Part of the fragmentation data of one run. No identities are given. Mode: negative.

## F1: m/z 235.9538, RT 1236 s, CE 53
-----
52.3608 ... 3
55.7168 ... 2
61.9883 ... 100
135.4072 ... 3
135.4812 ... 3
165.3930 ... 3
178.5842 ... 3
185.3035 ... 3
209.0721 ... 3
-----

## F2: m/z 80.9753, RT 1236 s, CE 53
-----
58.9512 ... 100
-----

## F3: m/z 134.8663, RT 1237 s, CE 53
-----
65.0145 ... 27
66.0097 ... 8
89.0252 ... 26
92.0263 ... 66
128.0135 ... 9
134.8670 ... 100
-----

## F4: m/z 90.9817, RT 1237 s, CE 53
-----
52.0038 ... 70
54.2696 ... 69
59.5196 ... 100
61.6802 ... 67
71.3028 ... 63
-----

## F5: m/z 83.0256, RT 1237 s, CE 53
-----
56.4934 ... 20
77.2360 ... 27
83.0256 ... 100
-----

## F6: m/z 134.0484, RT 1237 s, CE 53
-----
66.8242 ... 26
81.2014 ... 34
82.0887 ... 26
92.7679 ... 27
97.4211 ... 30
101.8931 ... 27
134.0490 ... 100
-----

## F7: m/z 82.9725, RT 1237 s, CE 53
-----
51.5667 ... 100
-----

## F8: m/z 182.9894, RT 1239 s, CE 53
-----
68.9959 ... 100
112.9871 ... 23
-----

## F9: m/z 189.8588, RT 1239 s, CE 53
-----
61.9883 ... 100
143.8665 ... 50
161.8770 ... 46
189.8593 ... 4
-----

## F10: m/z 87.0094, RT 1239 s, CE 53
-----
50.3378 ... 79
62.4098 ... 90
62.6855 ... 83
65.6367 ... 100
66.6537 ... 94
69.9371 ... 82
-----

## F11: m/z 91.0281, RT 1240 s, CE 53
-----
55.7006 ... 79
60.1270 ... 79
77.5824 ... 100
-----

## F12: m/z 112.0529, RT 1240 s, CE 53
-----
78.5778 ... 10
88.8058 ... 10
94.3842 ... 12
95.2162 ... 11
105.9794 ... 12
112.0529 ... 100
-----

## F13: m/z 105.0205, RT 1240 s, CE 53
-----
59.0138 ... 100
62.1647 ... 9
84.1109 ... 8
85.1529 ... 8
96.5865 ... 10
-----

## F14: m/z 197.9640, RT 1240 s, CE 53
-----
53.6332 ... 6
61.9884 ... 100
68.9962 ... 23
150.0696 ... 8
184.4748 ... 8
-----

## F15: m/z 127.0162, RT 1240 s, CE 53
-----
58.9757 ... 7
72.0740 ... 7
82.9466 ... 100
91.9920 ... 12
92.0292 ... 8
-----

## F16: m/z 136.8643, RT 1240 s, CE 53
-----
67.0533 ... 27
83.0663 ... 32
91.9926 ... 32
93.0353 ... 45
107.0562 ... 28
136.8643 ... 100
-----

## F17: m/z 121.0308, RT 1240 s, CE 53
-----
56.3065 ... 16
69.0232 ... 19
82.7311 ... 19
91.9893 ... 32
121.0308 ... 100
-----

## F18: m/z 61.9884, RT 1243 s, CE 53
-----
61.9884 ... 100
-----

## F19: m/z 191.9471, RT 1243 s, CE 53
-----
54.8420 ... 2
61.1247 ... 3
61.9883 ... 100
63.3168 ... 2
67.0622 ... 3
96.7532 ... 3
116.7191 ... 3
121.7372 ... 3
145.8638 ... 8
-----

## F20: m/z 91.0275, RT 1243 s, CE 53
-----
50.2025 ... 73
54.2279 ... 71
69.9376 ... 100
79.0823 ... 86
79.6234 ... 96
84.9244 ... 98
-----

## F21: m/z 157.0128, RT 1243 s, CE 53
-----
50.2937 ... 35
62.0164 ... 37
63.7347 ... 30
75.2059 ... 34
89.0251 ... 100
89.2310 ... 34
91.9909 ... 48
103.4324 ... 38
117.2971 ... 36
-----

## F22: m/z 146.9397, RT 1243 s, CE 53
-----
61.9882 ... 100
-----

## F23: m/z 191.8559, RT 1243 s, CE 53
-----
61.9883 ... 100
105.9273 ... 4
145.8633 ... 9
163.8739 ... 10
-----

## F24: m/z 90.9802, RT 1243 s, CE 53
-----
59.9854 ... 100
79.2652 ... 98
80.1011 ... 92
-----

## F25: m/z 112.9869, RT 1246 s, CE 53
-----
68.9959 ... 100
112.9872 ... 4
-----

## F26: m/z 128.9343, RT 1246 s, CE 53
-----
51.2442 ... 9
53.6201 ... 10
54.8536 ... 10
56.4922 ... 11
78.2791 ... 11
84.9438 ... 100
89.3216 ... 11
91.9903 ... 16
114.4669 ... 15
-----

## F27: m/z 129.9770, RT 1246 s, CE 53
-----
61.9884 ... 100
88.0412 ... 3
91.9894 ... 3
117.1592 ... 4
-----

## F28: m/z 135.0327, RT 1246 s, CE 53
-----
65.0145 ... 39
66.0099 ... 20
89.0251 ... 50
92.0264 ... 100
135.0324 ... 77
-----

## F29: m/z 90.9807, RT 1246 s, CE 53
-----
50.3288 ... 81
60.7700 ... 91
69.4383 ... 97
76.6283 ... 98
77.6284 ... 100
-----

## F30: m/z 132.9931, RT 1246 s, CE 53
-----
57.1385 ... 14
59.2404 ... 13
63.8701 ... 16
66.4131 ... 14
68.9959 ... 100
80.7539 ... 18
84.3143 ... 18
109.9217 ... 16
117.5163 ... 18
-----

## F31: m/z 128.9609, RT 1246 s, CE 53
-----
52.0940 ... 9
56.3418 ... 10
60.6663 ... 9
70.7485 ... 9
70.9069 ... 8
84.9436 ... 100
90.7879 ... 10
91.9894 ... 16
106.2735 ... 10
107.6898 ... 10
-----

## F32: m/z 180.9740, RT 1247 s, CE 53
-----
61.9768 ... 39
63.0870 ... 36
91.9904 ... 93
92.9208 ... 100
124.0316 ... 44
126.9303 ... 46
-----

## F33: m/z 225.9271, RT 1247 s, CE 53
-----
61.9884 ... 100
75.0119 ... 6
80.0347 ... 6
91.9886 ... 8
91.9937 ... 7
142.9715 ... 7
191.1007 ... 7
-----

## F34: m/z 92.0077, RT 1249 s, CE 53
-----
52.4370 ... 92
72.0228 ... 100
-----

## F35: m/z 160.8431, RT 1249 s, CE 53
-----
55.7760 ... 5
70.1373 ... 5
83.2496 ... 5
91.9893 ... 7
155.2469 ... 6
160.8435 ... 100
-----

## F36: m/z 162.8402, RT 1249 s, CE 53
-----
56.7914 ... 5
57.3489 ... 5
57.8459 ... 6
61.9884 ... 19
76.9704 ... 7
155.3207 ... 5
162.8405 ... 100
-----

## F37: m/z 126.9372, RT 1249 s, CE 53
-----
54.0175 ... 6
82.9466 ... 100
91.9930 ... 17
105.1416 ... 6
-----

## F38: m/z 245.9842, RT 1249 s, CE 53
-----
61.9883 ... 100
91.9904 ... 3
-----

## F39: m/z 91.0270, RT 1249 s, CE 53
-----
50.9549 ... 86
54.4679 ... 95
71.8000 ... 100
-----

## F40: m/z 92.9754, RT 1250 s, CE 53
-----
50.4232 ... 64
51.4645 ... 73
54.1757 ... 64
65.0146 ... 100
65.1166 ... 77
68.8736 ... 71
72.0493 ... 79
75.3290 ... 77
85.1683 ... 73
85.6396 ... 69
-----

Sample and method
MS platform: Thermo Q Exactive Orbitrap
Run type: pooled QC
Run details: treatment group: Quality Control; chromatography: HILIC; Merck SeQuant ZIC-HILIC (150 x 2.1 mm, 5 µm); sample source: Quality Control
Data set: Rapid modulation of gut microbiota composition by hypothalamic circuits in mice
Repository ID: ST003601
